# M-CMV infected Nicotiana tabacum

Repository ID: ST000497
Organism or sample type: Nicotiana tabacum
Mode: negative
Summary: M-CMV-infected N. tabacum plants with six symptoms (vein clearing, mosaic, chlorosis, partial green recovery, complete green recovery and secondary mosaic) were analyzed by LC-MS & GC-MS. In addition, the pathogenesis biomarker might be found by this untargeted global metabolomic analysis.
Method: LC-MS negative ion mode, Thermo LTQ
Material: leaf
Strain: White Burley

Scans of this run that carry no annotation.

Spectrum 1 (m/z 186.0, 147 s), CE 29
mzs = [166.9,123.7,168.0,141.0,124.9,147.0,165.9,147.9,91.9,92.9,115.8,91.1,121.9,186.1,149.0,154.9,146.2,117.0,89.9,135.8,135.0,153.8,109.6,140.0,136.9,102.9,120.9,141.8]
intensities = [1.00,0.72,0.52,0.50,0.46,0.40,0.39,0.30,0.26,0.24,0.20,0.16,0.15,0.13,0.11,0.11,0.11,0.10,0.09,0.09,0.09,0.07,0.05,0.05,0.05,0.05,0.04,0.04]

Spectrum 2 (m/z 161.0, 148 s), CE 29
mzs = [116.7,130.9,160.9,132.8,100.9,142.9,112.7,72.7,88.7,98.8,58.8,96.8]
intensities = [1.00,0.22,0.16,0.13,0.12,0.08,0.08,0.07,0.06,0.05,0.05,0.04]

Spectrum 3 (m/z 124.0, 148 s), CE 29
mzs = [61.6,79.5,123.8,104.8,103.8]
intensities = [1.00,0.75,0.22,0.10,0.04]

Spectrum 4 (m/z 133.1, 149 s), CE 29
mzs = [132.9,114.9]
intensities = [1.00,0.02]

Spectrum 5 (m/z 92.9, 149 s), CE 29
mzs = [92.8,60.1]
intensities = [1.00,0.01]

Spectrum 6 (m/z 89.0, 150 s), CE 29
mzs = [88.8,75.9]
intensities = [1.00,0.01]

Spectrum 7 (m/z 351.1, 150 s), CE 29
mzs = [249.0,333.2,112.8,231.1,250.1,175.0,267.1]
intensities = [1.00,0.22,0.09,0.08,0.08,0.04,0.03]

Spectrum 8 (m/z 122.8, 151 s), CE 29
mzs = [122.9,78.0,104.9,104.2,59.6,58.7,101.9]
intensities = [1.00,0.12,0.09,0.07,0.05,0.04,0.02]

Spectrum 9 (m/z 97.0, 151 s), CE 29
mzs = [96.6,52.7]
intensities = [1.00,0.03]

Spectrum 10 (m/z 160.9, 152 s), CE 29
mzs = [116.7,133.0,130.9,160.9,72.8,100.8,112.8,142.8,96.8,88.8,132.2,58.7,130.0,83.0,98.6]
intensities = [1.00,0.20,0.18,0.18,0.09,0.09,0.09,0.07,0.06,0.06,0.05,0.04,0.04,0.04,0.03]

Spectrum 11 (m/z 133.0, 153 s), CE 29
mzs = [132.9,114.9]
intensities = [1.00,0.02]

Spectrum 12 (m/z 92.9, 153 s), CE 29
mzs = [92.8,62.0]
intensities = [1.00,0.01]
